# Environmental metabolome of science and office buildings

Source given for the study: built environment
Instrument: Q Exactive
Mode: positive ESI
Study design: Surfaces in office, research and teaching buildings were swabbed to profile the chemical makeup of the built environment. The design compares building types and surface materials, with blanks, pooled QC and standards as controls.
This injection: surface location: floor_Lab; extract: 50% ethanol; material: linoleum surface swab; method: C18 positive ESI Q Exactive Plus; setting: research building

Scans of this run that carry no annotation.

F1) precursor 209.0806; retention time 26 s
M/Z	Intensity
55.018	39
59.049	20
84.960	14
87.044	61
89.060	28
93.070	13
103.039	68
103.075	14
121.065	25
131.049	12
145.028	16
146.081	13
149.060	33
163.095	26
174.055	16
177.054	100
191.070	31
209.079	67

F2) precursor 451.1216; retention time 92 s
M/Z	Intensity
89.059	1
139.039	1
142.938	3
195.060	1
195.088	1
243.120	1
283.112	1
287.148	1
331.172	24
332.176	2
371.164	5
451.121	100

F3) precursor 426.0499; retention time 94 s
M/Z	Intensity
139.039	10
140.068	7
167.071	3
223.977	13
237.956	42
238.959	3
241.987	19
246.992	77
247.995	4
265.002	13
301.987	4
314.994	16
334.014	4
343.997	100
345.002	13
362.005	3
385.024	8
403.034	4

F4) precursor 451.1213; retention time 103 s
M/Z	Intensity
142.938	3
195.059	1
239.087	1
265.102	1
283.112	1
287.147	1
331.172	25
332.176	2
371.164	5
451.121	100

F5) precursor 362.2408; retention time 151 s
M/Z	Intensity
305.157	6
362.241	100

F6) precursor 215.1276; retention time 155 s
M/Z	Intensity
71.049	46
81.070	60
95.085	76
99.044	22
109.065	30
109.101	20
111.080	26
119.085	20
127.112	72
129.055	20
133.101	28
137.096	27
151.111	63
151.937	24
155.106	100
179.106	81
197.117	98
215.126	55

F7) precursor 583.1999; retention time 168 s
M/Z	Intensity
89.060	2
125.000	1
133.086	1
140.068	4
142.938	1
181.049	1
239.086	1
283.112	1
287.146	1
309.126	1
419.225	1
463.251	23
464.254	3
503.243	1
504.337	1
583.200	100

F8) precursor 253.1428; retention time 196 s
M/Z	Intensity
81.070	7
93.070	6
95.049	7
107.085	8
109.065	11
121.065	17
127.075	8
135.080	8
147.117	7
175.111	10
189.127	9
193.122	6
199.111	9
209.117	7
211.075	15
217.122	28
235.132	23
253.141	100

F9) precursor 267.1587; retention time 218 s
M/Z	Intensity
69.033	18
71.049	13
85.065	14
97.065	16
99.044	43
107.085	16
109.065	15
123.080	16
149.096	17
167.106	14
181.122	29
189.127	22
191.106	21
207.138	18
209.117	49
231.138	30
249.148	41
267.157	100

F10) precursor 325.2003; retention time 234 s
M/Z	Intensity
71.049	19
95.049	19
95.085	19
97.065	18
99.044	56
107.085	17
109.065	25
123.080	26
125.096	25
135.080	18
149.096	17
165.091	17
181.049	38
205.122	18
209.116	18
289.179	32
307.190	35
325.198	100

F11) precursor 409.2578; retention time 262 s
M/Z	Intensity
83.085	17
85.065	11
93.070	11
95.085	10
99.044	17
107.085	13
109.065	13
111.080	17
123.080	13
125.096	24
165.091	12
175.096	13
185.115	10
203.127	11
245.137	12
373.225	21
391.208	13
409.257	100

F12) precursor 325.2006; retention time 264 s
M/Z	Intensity
71.049	40
81.070	52
93.070	54
95.049	43
95.085	58
97.065	43
99.044	75
99.080	45
107.085	49
109.065	45
111.080	40
121.065	59
123.080	61
125.096	43
137.096	43
289.180	72
307.188	71
325.198	100

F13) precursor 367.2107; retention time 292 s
M/Z	Intensity
71.049	15
81.070	10
89.060	19
93.070	12
95.085	13
99.044	53
107.085	13
109.065	10
111.080	10
123.080	11
125.096	10
149.096	9
165.091	9
205.122	16
223.132	17
331.189	10
349.200	17
367.208	100

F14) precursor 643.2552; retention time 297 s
M/Z	Intensity
146.982	14
164.992	3
167.070	3
181.049	4
191.070	4
247.070	9
265.081	15
301.074	2
365.169	100
366.173	8

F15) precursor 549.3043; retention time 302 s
M/Z	Intensity
97.101	7
99.044	7
107.085	9
123.041	7
125.096	16
165.090	7
184.073	10
189.112	13
227.127	15
307.151	7
333.167	11
335.182	7
345.154	6
407.201	8
415.232	16
433.215	16
491.259	11
549.304	100

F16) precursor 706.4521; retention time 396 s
M/Z	Intensity
71.086	48
81.070	46
83.085	45
89.060	67
95.085	60
107.085	100
109.101	68
121.101	45
125.096	59
149.096	42
155.143	44
159.116	40
163.112	40
189.112	50
213.128	43
257.153	56
465.300	88
483.310	79

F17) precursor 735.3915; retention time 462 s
M/Z	Intensity
57.071	1
71.086	1
81.071	1
89.061	2
95.086	1
97.102	1
107.085	1
109.101	1
125.096	1
133.086	1
142.938	1
227.127	1
239.086	1
309.129	1
615.443	16
616.447	3
735.390	100

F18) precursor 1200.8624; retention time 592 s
M/Z	Intensity
1199.856	85
1200.860	100

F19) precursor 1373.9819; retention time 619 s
M/Z	Intensity
1373.984	100

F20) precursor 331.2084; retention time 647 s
M/Z	Intensity
70.985	1
70.989	1
91.054	1
107.999	1
124.086	1
149.059	1
207.123	1
239.893	1
331.209	100

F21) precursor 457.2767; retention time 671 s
M/Z	Intensity
59.061	4
87.044	3
244.292	3
298.860	3
354.727	3
457.276	100

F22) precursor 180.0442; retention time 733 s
M/Z	Intensity
56.965	90
72.937	9
97.991	50
98.961	7
111.968	20
113.964	40
116.002	25
116.972	100
129.979	9
131.974	19
139.018	12
139.964	5
139.988	80
147.044	4
148.962	6
152.995	5
154.990	10
157.974	8
